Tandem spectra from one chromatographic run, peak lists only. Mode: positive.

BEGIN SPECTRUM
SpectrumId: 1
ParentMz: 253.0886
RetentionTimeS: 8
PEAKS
195.0356 100%, 116.9679 54%, 59.0626 38%
253.0872 11%, 134.9790 6%, 152.9882 4%
END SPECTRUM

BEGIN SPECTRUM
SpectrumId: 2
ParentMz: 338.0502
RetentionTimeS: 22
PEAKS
177.0323 100%, 179.0293 100%, 71.0337 20%
88.0586 18%, 285.0297 13%, 232.0294 7%
END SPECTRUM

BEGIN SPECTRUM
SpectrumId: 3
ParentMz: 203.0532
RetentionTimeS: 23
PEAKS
203.0528 100%, 120.9664 91%, 96.9222 12%
104.9923 5%, 113.9468 5%
END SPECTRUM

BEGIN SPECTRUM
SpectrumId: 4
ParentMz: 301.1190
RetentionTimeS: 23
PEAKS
136.9403 100%, 218.9432 36%, 202.9684 6%
120.9665 5%
END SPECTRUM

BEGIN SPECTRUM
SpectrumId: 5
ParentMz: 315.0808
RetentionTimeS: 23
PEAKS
150.9754 100%, 114.8933 79%, 227.1187 72%
269.1214 68%, 232.9914 65%, 255.1102 56%
116.8889 50%, 297.1241 49%, 112.8966 41%
254.9704 33%, 287.1298 32%, 254.1013 31%
233.0541 28%, 256.8459 23%, 120.9704 13%
96.9228 13%, 255.1293 12%, 138.9451 12%
END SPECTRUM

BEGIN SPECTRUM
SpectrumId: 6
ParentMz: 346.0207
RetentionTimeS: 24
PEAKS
346.0193 100%, 284.0193 14%, 302.0192 14%
302.0414 10%, 165.9667 7%, 258.0350 7%
242.0104 6%, 194.0254 5%, 112.8952 5%
263.9996 4%, 244.9611 4%, 152.9826 3%
115.1218 3%, 143.0795 3%, 141.0039 3%
269.8331 2%, 240.0261 1%, 181.9636 1%
END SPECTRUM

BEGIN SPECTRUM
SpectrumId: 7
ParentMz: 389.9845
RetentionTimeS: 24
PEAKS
389.9866 100%, 193.9971 37%, 345.9863 19%
210.0132 17%, 343.9774 14%, 136.9382 12%
346.0112 10%, 329.9669 9%, 225.9550 5%
193.9694 5%, 291.9203 3%, 257.9867 3%
226.0218 3%, 114.8927 2%
END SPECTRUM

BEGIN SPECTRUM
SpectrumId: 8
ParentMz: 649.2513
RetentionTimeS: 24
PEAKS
649.2599 100%, 294.8761 55%, 218.9437 53%
332.8994 49%, 234.9191 46%, 292.8734 42%
316.9205 39%, 452.8047 37%, 112.8945 36%
136.9408 36%, 308.8524 33%, 550.8781 32%
468.7773 29%, 554.8677 28%, 310.8427 27%
550.9543 27%, 299.1361 23%, 513.2238 21%
END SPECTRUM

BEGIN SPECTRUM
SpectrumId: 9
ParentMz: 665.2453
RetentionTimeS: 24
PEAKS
665.2404 100%, 302.9429 50%, 566.7664 43%
234.9156 39%, 292.8758 38%, 332.8923 38%
138.9378 35%, 318.9151 35%, 136.9408 33%
300.9448 30%, 605.2475 30%, 294.8714 29%
587.2184 29%, 529.2155 28%, 482.9331 27%
315.1344 27%, 566.9086 27%, 112.8968 26%
END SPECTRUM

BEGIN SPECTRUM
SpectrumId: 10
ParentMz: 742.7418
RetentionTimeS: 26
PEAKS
300.9477 100%, 562.9306 88%, 480.9216 60%
546.7839 49%, 292.8752 46%, 578.9000 45%
742.7442 42%, 136.9398 42%, 316.9164 41%
218.9445 41%, 234.9189 33%, 644.9234 33%
464.7896 31%, 448.8142 30%, 316.9290 29%
644.7530 29%, 398.9283 27%, 464.9412 24%
END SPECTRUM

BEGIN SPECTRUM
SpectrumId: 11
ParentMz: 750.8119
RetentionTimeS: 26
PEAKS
750.8128 100%, 292.8757 91%, 570.8303 56%
652.8420 52%, 554.8625 46%, 472.8534 40%
316.9216 34%, 586.8107 22%, 594.8662 19%
488.8271 18%, 456.8815 16%, 234.9176 16%
308.8512 15%, 332.8961 13%, 136.9407 13%
300.9412 12%, 496.8980 12%, 218.9434 11%
END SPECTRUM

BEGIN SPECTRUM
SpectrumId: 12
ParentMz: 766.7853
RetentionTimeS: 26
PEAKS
766.7790 100%, 292.8763 90%, 586.8076 67%
488.8302 58%, 570.8334 57%, 668.8073 52%
472.8582 43%, 308.8509 34%, 316.9211 26%
332.8925 19%, 234.9169 18%, 414.8957 15%
218.9442 14%, 390.8510 13%, 496.8961 13%
136.9393 10%, 112.8955 9%, 602.7827 8%
END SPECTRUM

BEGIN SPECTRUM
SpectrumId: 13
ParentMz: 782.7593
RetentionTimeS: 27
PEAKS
782.7602 100%, 586.8041 90%, 488.8304 54%
308.8477 52%, 602.7825 41%, 504.8044 36%
292.8743 35%, 332.8993 32%, 684.7737 29%
316.9171 23%, 234.9164 19%, 684.8007 19%
406.8262 17%, 390.8527 16%, 414.8943 13%
136.9376 8%, 610.8658 8%, 112.8969 7%
END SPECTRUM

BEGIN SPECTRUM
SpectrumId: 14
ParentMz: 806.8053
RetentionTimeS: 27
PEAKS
610.8515 100%, 806.7990 86%, 332.8955 83%
512.8763 78%, 234.9179 56%, 626.8228 47%
414.8976 46%, 316.9207 45%, 528.8470 40%
708.8299 29%, 430.8669 16%, 136.9402 15%
218.9405 6%, 722.8925 4%
END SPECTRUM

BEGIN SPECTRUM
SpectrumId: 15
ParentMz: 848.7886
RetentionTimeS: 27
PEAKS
848.7872 100%, 750.8102 61%, 292.8762 52%
570.8348 48%, 554.8614 32%, 316.9203 24%
488.8224 22%, 472.8499 22%, 652.8446 21%
668.8047 16%, 472.8695 14%, 234.9199 13%
332.8991 13%, 652.8165 12%, 390.8558 11%
496.9038 10%, 136.9410 9%, 308.8497 7%
END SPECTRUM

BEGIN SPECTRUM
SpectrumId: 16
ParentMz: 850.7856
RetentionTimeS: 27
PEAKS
850.7910 100%, 572.8336 38%, 294.8743 29%
752.8215 23%, 474.8530 19%, 292.8797 18%
392.9052 17%, 670.8097 15%, 750.7684 11%
752.7744 11%, 458.8833 10%, 332.8956 10%
308.8474 9%, 572.8742 9%, 556.8710 8%
654.8556 8%, 752.8002 8%, 414.8976 7%
END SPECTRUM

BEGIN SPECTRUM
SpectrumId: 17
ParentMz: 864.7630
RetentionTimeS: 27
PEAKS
864.7610 100%, 766.7873 55%, 292.8774 48%
488.8280 42%, 586.8040 38%, 668.8074 36%
472.8541 32%, 570.8401 32%, 308.8483 23%
684.7737 20%, 332.8945 17%, 414.8965 16%
390.8537 15%, 316.9186 14%, 496.9031 11%
610.8510 11%, 234.9175 10%, 594.8846 8%
END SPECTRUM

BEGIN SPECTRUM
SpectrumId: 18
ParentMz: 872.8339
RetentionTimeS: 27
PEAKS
872.8373 100%, 594.8738 53%, 316.9196 52%
774.8585 44%, 496.8976 37%, 578.8983 31%
692.8516 23%, 512.8737 22%, 676.8796 21%
414.8982 18%, 332.8944 16%, 398.9203 15%
300.9490 14%, 480.9229 13%, 234.9166 13%
218.9432 12%, 136.9410 8%, 610.8602 7%
END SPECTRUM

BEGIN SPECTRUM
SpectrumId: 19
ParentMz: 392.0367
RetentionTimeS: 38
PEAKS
332.0463 100%, 331.0420 43%, 288.0554 35%
270.0475 31%, 226.0596 26%, 225.0527 14%
287.0537 13%, 252.0376 12%, 375.2479 12%
244.0701 9%, 376.2588 9%, 251.0437 7%
182.0670 6%, 292.1948 5%, 270.0664 5%
226.0850 5%
END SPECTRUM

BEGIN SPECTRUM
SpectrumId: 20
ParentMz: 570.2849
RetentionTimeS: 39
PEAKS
570.2896 100%, 195.0361 91%, 116.9692 11%
376.2590 6%
END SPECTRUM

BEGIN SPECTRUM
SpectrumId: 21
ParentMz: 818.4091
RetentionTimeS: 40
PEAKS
415.2103 100%, 432.2410 49%, 818.4066 21%
387.1803 21%, 404.2105 16%, 119.0863 9%
281.1402 4%
END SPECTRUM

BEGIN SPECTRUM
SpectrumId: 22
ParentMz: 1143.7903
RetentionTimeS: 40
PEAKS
393.2876 100%, 768.5398 85%, 376.2613 55%
751.5129 27%, 1143.7920 18%
END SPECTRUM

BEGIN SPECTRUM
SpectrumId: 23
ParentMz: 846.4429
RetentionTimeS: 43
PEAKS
415.2116 100%, 432.2384 52%, 846.4445 20%
119.0857 10%, 281.1385 5%
END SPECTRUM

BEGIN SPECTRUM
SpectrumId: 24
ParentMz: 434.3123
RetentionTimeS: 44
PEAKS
434.3128 100%, 59.0626 19%, 417.2188 12%
119.0857 3%, 376.2614 3%, 120.0886 3%
135.0798 2%, 136.0833 1%, 121.0936 1%
END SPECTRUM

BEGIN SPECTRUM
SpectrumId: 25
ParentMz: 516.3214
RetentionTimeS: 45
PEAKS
516.3195 100%, 417.2202 10%, 100.1139 9%
498.2613 6%, 102.0903 3%, 101.1136 3%
445.3250 3%, 410.1739 3%, 514.6832 2%
499.3093 2%, 456.2042 2%, 416.1940 2%
416.2278 2%, 373.1928 2%, 59.0620 2%
119.0889 2%, 136.0802 2%, 120.0888 1%
END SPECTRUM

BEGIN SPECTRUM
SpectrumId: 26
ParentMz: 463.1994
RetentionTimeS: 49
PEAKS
463.2000 100%, 59.0628 40%, 376.2600 23%
445.3295 6%, 427.3131 4%, 446.3040 4%
380.9581 4%, 430.0757 4%, 359.2251 3%
407.0965 3%, 446.2129 3%, 88.0750 3%
342.0238 3%, 329.2588 2%, 407.1190 2%
446.1221 2%, 281.0466 2%, 445.3633 2%
END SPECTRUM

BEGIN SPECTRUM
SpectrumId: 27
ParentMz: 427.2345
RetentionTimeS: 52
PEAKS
427.2354 100%, 59.0627 37%, 232.9893 3%
410.2151 3%
END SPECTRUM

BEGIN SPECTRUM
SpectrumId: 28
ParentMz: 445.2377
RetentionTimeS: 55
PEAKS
445.2397 100%, 59.0625 33%, 271.2027 3%
427.3188 2%, 194.1095 2%, 224.1104 2%
251.1901 1%
END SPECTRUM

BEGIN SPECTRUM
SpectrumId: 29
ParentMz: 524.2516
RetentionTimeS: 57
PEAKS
451.1638 100%, 395.0996 25%, 331.1288 13%
524.2506 11%, 387.1941 9%, 507.2291 8%
433.1523 6%, 377.0909 5%
END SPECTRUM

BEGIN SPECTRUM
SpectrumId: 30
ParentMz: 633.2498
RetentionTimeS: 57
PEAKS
633.2581 100%, 616.1823 18%, 299.1323 11%
571.1940 9%, 616.1620 8%, 429.1638 7%
571.1675 5%, 498.1607 5%, 555.1483 2%
527.1965 2%, 285.1198 1%, 557.1577 1%
116.9678 1%, 195.0409 1%, 327.1318 1%
326.1166 1%
END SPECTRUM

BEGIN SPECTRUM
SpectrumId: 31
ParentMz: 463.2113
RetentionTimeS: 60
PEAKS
463.2116 100%, 59.0627 23%, 403.1557 3%
445.3133 2%, 430.0935 2%, 418.3088 2%
298.9507 1%, 402.9828 1%, 381.1099 1%
END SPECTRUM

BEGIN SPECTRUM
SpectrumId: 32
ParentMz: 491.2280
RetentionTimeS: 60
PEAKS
491.2297 100%, 59.0627 31%, 489.6566 9%
195.0360 6%, 428.9768 3%, 403.3470 3%
473.3343 2%, 473.3773 2%
END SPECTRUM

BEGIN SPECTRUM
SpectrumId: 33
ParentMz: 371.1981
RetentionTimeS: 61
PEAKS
315.1366 100%, 371.1956 95%, 59.0622 36%
268.2620 24%, 259.0803 22%, 232.9780 19%
175.0155 18%, 195.0327 17%, 354.2177 12%
231.0819 9%, 329.0066 8%, 293.9012 8%
135.0001 5%, 129.0602 5%
END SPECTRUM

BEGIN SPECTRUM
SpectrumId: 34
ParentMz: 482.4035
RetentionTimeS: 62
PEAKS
482.4015 100%, 283.1745 66%, 465.3615 64%
447.3471 38%, 429.3347 33%, 401.3428 19%
279.2350 19%, 195.0351 13%, 411.3295 12%
89.0598 12%, 133.0846 12%, 295.2358 10%
401.3191 8%, 196.0380 7%, 277.2168 6%
177.1093 6%, 387.3317 6%, 345.2741 6%
END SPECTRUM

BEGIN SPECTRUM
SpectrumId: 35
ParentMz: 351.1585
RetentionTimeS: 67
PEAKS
277.0848 100%, 193.0649 51%, 351.1596 28%
231.0798 14%, 233.0556 13%, 259.0763 12%
202.0728 11%, 221.0926 8%, 133.0354 7%
199.1695 7%, 295.0918 6%, 249.0896 6%
149.0183 4%
END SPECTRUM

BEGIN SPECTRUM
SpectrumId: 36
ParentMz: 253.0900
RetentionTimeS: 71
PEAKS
195.0354 100%, 116.9675 96%, 59.0626 65%
134.9754 11%, 253.0885 10%, 88.9371 4%
END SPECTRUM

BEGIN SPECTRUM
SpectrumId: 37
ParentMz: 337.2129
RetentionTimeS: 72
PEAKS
59.0622 100%, 279.0940 24%, 201.0480 10%
256.9597 6%, 174.9356 6%, 216.9420 5%
END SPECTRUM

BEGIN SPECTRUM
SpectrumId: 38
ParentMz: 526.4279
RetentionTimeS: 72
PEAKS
526.4253 100%, 385.2704 82%, 327.2006 53%
509.3951 24%, 249.1840 14%, 133.0870 13%
491.3675 12%, 468.3092 10%, 177.1173 6%
274.2756 4%, 89.0623 4%, 59.0618 3%
END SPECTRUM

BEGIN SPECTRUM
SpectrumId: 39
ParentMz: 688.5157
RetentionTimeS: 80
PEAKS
688.5202 100%, 503.3053 21%, 494.3228 12%
177.1103 4%, 133.0844 3%, 671.4900 3%
520.3431 3%, 184.0751 2%, 671.3103 2%
653.2955 2%, 415.2484 2%, 542.3185 2%
597.2510 1%, 89.0611 1%, 653.3173 1%
585.1548 1%, 459.2723 1%, 221.1387 1%
END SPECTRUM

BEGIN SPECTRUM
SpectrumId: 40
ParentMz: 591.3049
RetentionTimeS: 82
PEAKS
591.3074 100%, 532.2538 10%, 574.4009 9%
59.0631 8%, 574.2244 3%, 449.1557 2%
533.3610 2%, 292.2357 2%, 291.2373 2%
531.2504 2%, 133.0838 1%, 533.3363 1%
448.2694 1%, 531.3309 1%, 573.4456 1%
221.1398 1%, 573.3922 1%, 195.0403 1%
END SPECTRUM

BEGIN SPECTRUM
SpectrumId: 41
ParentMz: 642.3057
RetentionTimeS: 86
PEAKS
642.3021 100%, 582.2818 47%, 343.1925 9%
104.1068 7%, 479.1841 7%, 526.2690 6%
343.2102 4%, 542.3214 2%
END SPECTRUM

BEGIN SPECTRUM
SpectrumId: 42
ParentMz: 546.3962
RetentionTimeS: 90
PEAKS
546.3945 100%, 184.0730 70%, 529.3719 44%
291.2317 9%, 403.2327 9%, 528.3428 7%
247.2056 5%, 133.0854 4%, 177.1114 3%
END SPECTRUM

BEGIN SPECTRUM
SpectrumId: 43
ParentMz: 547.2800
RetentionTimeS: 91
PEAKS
547.2798 100%, 184.0732 35%, 530.3741 23%
59.0624 16%, 185.0753 10%, 529.3561 5%
404.2372 4%, 292.2329 4%, 133.0863 3%
291.2313 3%, 427.0132 3%, 248.2083 2%
89.0601 2%, 247.2087 2%, 119.0857 1%
403.2243 1%
END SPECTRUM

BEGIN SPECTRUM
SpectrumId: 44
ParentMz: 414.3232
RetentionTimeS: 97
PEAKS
397.2943 100%, 414.3272 97%, 271.1538 76%
121.0658 14%, 165.0897 11%, 133.0850 10%
293.0009 8%, 89.0588 7%, 209.1157 7%
294.0032 6%, 71.0871 6%, 291.2316 5%
272.1856 5%, 247.2081 5%
END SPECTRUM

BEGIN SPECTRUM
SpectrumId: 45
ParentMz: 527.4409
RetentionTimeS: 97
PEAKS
527.4367 100%, 59.0627 15%, 327.2043 7%
510.4096 6%, 328.2090 5%, 178.1199 4%
510.3958 3%, 497.7874 3%, 184.0746 3%
133.0899 3%, 177.1134 3%, 520.3355 3%
319.1908 2%, 510.3188 2%, 483.1823 2%
467.1597 2%, 89.0624 2%, 133.0813 1%
END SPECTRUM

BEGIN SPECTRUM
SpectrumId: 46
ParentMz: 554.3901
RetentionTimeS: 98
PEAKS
496.3394 100%, 184.0735 17%, 554.3901 10%
478.3282 7%
END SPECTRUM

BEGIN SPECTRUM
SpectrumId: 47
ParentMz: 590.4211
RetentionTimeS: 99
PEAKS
590.4252 100%, 573.3928 20%, 447.2654 10%
291.2270 8%, 510.4180 5%, 335.2586 5%
133.0827 4%, 247.2006 3%, 493.4247 3%
487.2338 3%, 89.0641 2%, 247.2138 2%
555.4260 2%, 508.2947 2%, 546.3513 2%
510.4558 2%, 572.4497 2%, 313.2753 2%
END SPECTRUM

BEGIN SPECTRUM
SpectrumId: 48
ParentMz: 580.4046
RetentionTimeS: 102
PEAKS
522.3553 100%, 184.0729 51%, 580.3977 13%
END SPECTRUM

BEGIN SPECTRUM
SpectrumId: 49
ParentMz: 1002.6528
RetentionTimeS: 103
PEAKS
1002.6603 100%, 991.6747 32%, 518.3199 10%
496.3343 9%, 534.2911 2%, 459.2453 2%
534.3004 2%, 496.3530 2%
END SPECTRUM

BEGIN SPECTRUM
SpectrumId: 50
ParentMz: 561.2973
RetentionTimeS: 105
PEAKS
561.2939 100%, 59.0630 16%, 544.3828 2%
502.2398 2%, 519.3458 1%, 559.4975 1%
544.4086 1%, 503.2286 1%
END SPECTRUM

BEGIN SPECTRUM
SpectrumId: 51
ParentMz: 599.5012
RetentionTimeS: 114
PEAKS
599.4962 100%, 319.1946 35%, 59.0630 15%
337.2022 5%, 195.0356 1%
END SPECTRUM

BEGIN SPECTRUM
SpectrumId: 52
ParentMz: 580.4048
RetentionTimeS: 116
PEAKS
522.3536 100%, 184.0736 11%, 580.4072 11%
504.3439 7%
END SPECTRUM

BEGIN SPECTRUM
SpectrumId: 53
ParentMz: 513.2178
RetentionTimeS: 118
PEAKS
457.1512 100%, 513.2187 89%, 232.9848 13%
319.1948 11%, 250.9881 5%
END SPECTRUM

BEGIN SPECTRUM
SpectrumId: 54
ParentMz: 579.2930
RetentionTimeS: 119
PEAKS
579.2930 100%, 59.0634 14%, 465.1751 7%
523.2264 7%, 519.2544 3%, 279.1146 3%
519.1740 2%, 325.2133 2%, 519.2108 2%
355.2251 2%, 458.1984 2%, 435.1595 2%
409.1259 2%, 355.2142 2%, 195.0332 2%
519.3219 2%, 436.1678 1%, 415.2922 1%
END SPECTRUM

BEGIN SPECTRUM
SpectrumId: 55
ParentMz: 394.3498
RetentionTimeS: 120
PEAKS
377.3255 100%, 195.1236 35%, 394.3490 31%
377.2621 18%, 133.0852 10%, 89.0615 9%
334.1752 6%
END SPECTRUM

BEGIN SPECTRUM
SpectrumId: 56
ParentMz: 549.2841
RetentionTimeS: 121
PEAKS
549.2842 100%, 59.0629 18%, 184.0741 8%
531.3651 4%, 490.2432 3%, 104.1077 2%
195.0359 2%, 185.0768 2%, 435.1681 2%
355.2854 2%, 105.1099 1%, 86.0979 1%
493.2174 1%
END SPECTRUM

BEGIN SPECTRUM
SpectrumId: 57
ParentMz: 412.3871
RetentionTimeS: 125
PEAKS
412.3868 100%, 59.0631 78%, 293.0040 17%
311.0213 13%, 218.0220 8%, 232.9785 7%
100.1119 6%, 217.0158 5%
END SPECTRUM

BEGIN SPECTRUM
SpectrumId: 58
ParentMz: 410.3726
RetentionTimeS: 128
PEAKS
410.3733 100%, 59.0628 51%, 149.0233 16%
393.2234 6%, 279.1610 3%
END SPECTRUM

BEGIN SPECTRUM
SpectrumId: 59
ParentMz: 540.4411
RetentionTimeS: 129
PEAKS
540.4451 100%, 327.2023 42%, 505.4273 26%
523.4279 22%, 482.3555 19%, 133.0857 12%
487.4104 9%, 469.3934 5%, 221.1398 3%
89.0605 3%, 177.1095 3%, 283.1706 2%
422.1078 2%, 377.3368 2%, 343.2963 2%
END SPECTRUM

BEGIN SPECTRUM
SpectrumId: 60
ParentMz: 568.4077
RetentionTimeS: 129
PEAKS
510.3534 100%, 184.0735 17%, 568.4015 9%
492.3405 6%
END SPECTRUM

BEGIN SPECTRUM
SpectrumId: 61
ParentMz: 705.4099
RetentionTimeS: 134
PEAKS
705.4091 100%, 511.1977 28%, 217.0173 13%
455.1351 8%, 59.0622 4%, 511.3533 3%
END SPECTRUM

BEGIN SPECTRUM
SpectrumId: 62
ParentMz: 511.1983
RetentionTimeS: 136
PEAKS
511.1976 100%, 455.1334 39%, 184.0727 13%
493.3461 6%, 185.0778 4%, 104.1087 3%
END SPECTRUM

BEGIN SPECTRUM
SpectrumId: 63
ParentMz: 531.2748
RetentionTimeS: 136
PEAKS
531.2727 100%, 119.0864 40%, 472.2882 14%
133.0654 11%, 411.1841 9%, 397.2031 9%
471.2849 7%, 263.1250 3%, 235.1574 3%
243.0984 2%, 217.0182 2%, 337.2198 2%
473.2568 2%
END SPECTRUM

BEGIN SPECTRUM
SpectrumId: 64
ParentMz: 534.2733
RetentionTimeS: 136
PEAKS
433.1529 100%, 534.2726 58%, 377.0899 17%
489.2142 8%, 244.9952 7%, 321.0229 5%
END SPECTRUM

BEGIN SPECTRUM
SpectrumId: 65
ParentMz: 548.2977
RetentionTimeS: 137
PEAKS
531.2714 100%, 119.0857 30%, 397.1990 10%
263.1272 10%, 59.0627 8%, 489.2213 7%
411.1794 6%, 133.0636 5%
END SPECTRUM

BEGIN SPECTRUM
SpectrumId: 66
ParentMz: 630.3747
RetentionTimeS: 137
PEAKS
630.3763 100%, 531.2722 27%, 532.3278 6%
397.1981 6%, 119.0877 6%, 570.2578 5%
100.1134 4%, 518.9964 3%, 133.0903 3%
279.2366 3%, 518.9842 2%, 571.3047 2%
184.0766 2%, 266.9993 2%, 263.1299 2%
195.0366 2%, 572.3661 1%
END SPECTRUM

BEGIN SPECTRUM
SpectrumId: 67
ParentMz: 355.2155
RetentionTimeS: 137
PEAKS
295.1942 100%, 313.2068 26%, 355.2200 10%
END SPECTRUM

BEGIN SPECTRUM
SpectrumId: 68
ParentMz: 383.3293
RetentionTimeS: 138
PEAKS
383.3305 100%, 301.2140 20%, 365.3296 2%
81.0718 2%, 93.0741 1%, 135.1116 1%
145.1095 1%, 104.9980 1%, 157.1001 1%
121.0979 1%, 195.0396 1%, 161.0932 1%
END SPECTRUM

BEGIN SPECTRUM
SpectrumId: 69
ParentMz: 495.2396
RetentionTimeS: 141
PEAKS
238.9998 100%, 217.0191 31%, 495.2446 19%
301.2085 15%, 477.3896 12%, 195.0323 12%
377.1955 6%, 415.3004 6%, 197.1552 5%
301.0805 5%, 435.2548 4%
END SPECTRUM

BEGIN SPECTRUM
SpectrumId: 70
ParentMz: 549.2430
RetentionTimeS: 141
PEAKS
489.2240 100%, 232.9829 25%, 507.2322 15%
250.9947 14%, 532.2902 10%, 532.2671 7%
293.0065 5%, 549.2422 5%, 119.0834 4%
END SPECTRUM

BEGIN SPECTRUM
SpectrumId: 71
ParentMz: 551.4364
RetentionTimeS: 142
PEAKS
295.1940 100%, 551.4357 79%, 313.2033 36%
491.2356 8%, 491.2139 8%, 195.0339 5%
549.6863 4%
END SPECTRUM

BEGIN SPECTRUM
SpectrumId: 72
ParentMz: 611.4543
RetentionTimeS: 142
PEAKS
295.1942 100%, 551.4340 95%, 576.4647 40%
313.2041 26%, 594.4776 25%, 355.2263 13%
404.3622 10%, 558.4685 9%, 569.4484 9%
551.2577 8%, 279.2308 6%, 403.3473 6%
280.2376 5%, 294.2516 4%, 489.2176 4%
END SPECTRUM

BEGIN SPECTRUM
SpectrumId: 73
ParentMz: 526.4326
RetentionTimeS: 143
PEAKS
184.0735 100%, 185.0756 65%, 526.4357 60%
327.2048 43%, 186.0782 38%, 508.3683 25%
509.4061 14%, 86.0963 9%, 177.1162 8%
133.0843 7%, 524.6948 6%, 124.9994 5%
END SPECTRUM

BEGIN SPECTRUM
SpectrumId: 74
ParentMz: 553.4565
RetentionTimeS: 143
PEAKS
553.4579 100%, 59.0621 20%, 195.0383 19%
236.9637 12%, 355.0727 10%, 493.2211 9%
295.1954 5%
END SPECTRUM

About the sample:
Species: Homo sapiens
Material: fasted plasma
Method: positive mode QTOF
Clinical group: healthy control
Dataset: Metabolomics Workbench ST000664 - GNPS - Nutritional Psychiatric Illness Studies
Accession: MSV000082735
